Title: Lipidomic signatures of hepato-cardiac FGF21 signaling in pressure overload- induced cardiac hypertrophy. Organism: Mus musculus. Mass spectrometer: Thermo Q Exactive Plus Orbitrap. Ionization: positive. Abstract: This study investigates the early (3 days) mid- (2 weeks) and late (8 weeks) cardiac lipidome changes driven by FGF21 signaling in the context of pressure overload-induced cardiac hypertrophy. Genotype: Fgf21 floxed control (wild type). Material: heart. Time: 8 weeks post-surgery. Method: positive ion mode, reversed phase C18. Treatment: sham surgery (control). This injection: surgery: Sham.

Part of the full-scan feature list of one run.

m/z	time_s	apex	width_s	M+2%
276.1706	370	4.7e5	31	-
304.2019	370	4.5e5	17	-
261.2153	370	4.5e5	20	-
193.1450	370	4.5e5	19	-
249.1791	370	4.4e5	20	-
302.2226	370	4.4e5	24	-
294.1810	370	4.4e5	25	-
216.1496	370	4.3e5	19	-
252.1819	370	4.3e5	12	-
183.1573	370	4.1e5	19	-
239.1583	370	3.9e5	23	-
283.2016	370	3.9e5	10	-
197.2014	370	3.8e5	21	-
786.5041	372	9.3e5	10	-
837.5306	372	8.3e5	12	-
212.1395	372	7.8e5	104	-
831.5731	372	7.5e5	56	-
792.7160	372	5.3e5	10	-
817.7224	372	4.4e5	47	-
307.2015	372	3.8e5	12	-
314.2225	374	4.9e5	25	-
946.6388	376	2.4e6	12	-
1002.6651	376	2.3e6	8	-
1034.7290	376	4.5e5	8	-
304.2382	376	4.1e5	29	-
686.6287	378	5.2e5	20	-
804.5524	380	6.0e5	8	-
651.5358	382	2.1e6	18	-
760.5296	382	1.1e6	12	-
768.5937	382	6.2e5	10	-
338.3416	382	5.0e5	27	-
238.1073	382	3.9e5	16	-
685.6253	384	9.0e5	79	-
183.1211	384	3.9e5	11	-
180.1132	384	3.8e5	12	-
245.1941	384	3.4e5	13	-
774.5444	386	1.5e6	10	-
291.2066	388	4.1e5	10	-
749.5343	394	2.3e6	13	-
780.5525	397	1.2e6	10	-
800.7254	397	8.2e5	54	-
238.1438	397	6.0e5	76	-
283.2379	397	4.4e5	19	-
724.5285	399	2.2e6	10	-
610.5775	399	2.0e6	10	-
838.5594	399	8.0e5	10	-
218.1541	399	5.2e5	81	-
170.1370	399	4.7e5	29	-
322.2124	399	4.2e5	11	-
850.5604	405	1.9e6	10	-
909.6342	405	1.8e6	10	-
253.2385	405	4.3e5	19	-
202.1439	407	1.6e6	21	-
320.2333	407	5.4e5	70	-
271.1651	407	5.0e5	13	-
162.1124	407	4.8e5	19	-
262.1994	407	4.6e5	19	-
860.6177	409	6.0e5	8	-
194.1371	409	5.9e5	75	-
155.1544	409	4.7e5	36	-
570.5979	411	2.2e6	9	-
320.2445	411	4.5e5	13	-
814.5730	413	1.3e6	9	-
219.1687	413	1.1e6	80	-
788.5449	413	8.0e5	11	-
778.5397	415	2.4e6	13	-
881.6397	415	1.3e6	9	-
178.1591	415	5.9e5	86	-
264.2181	416	2.2e6	46	-
215.1836	416	9.2e5	104	-
266.1386	416	5.9e5	92	-
209.1843	416	5.2e5	23	-
162.1120	416	5.1e5	15	-
209.1761	416	4.8e5	62	-
629.5512	418	1.9e6	8	-
176.1283	418	1.1e6	104	-
836.6102	418	8.6e5	8	-
170.1653	418	5.0e5	76	-
237.1235	418	4.8e5	114	-
245.1942	418	4.5e5	21	-
309.2171	418	4.4e5	13	-
743.6082	420	1.8e6	11	-
251.2230	420	1.4e6	78	-
185.2013	420	5.1e5	32	-
291.2066	420	4.8e5	17	-
322.2125	420	4.7e5	13	-
296.2331	422	5.4e5	72	-
340.3938	422	4.3e5	10	-
385.2738	424	2.1e6	11	-
249.1710	424	1.3e6	104	-
247.1441	424	8.2e5	106	-
225.1234	424	5.2e5	106	-
253.2104	424	5.1e5	21	-
243.1857	424	5.0e5	17	-
692.5604	426	1.5e6	11	-
508.2829	426	1.3e6	15	-
526.2938	426	1.2e6	11	-
276.1707	426	4.9e5	36	-
770.5105	428	1.5e6	13	-
229.1741	428	1.4e6	53	-
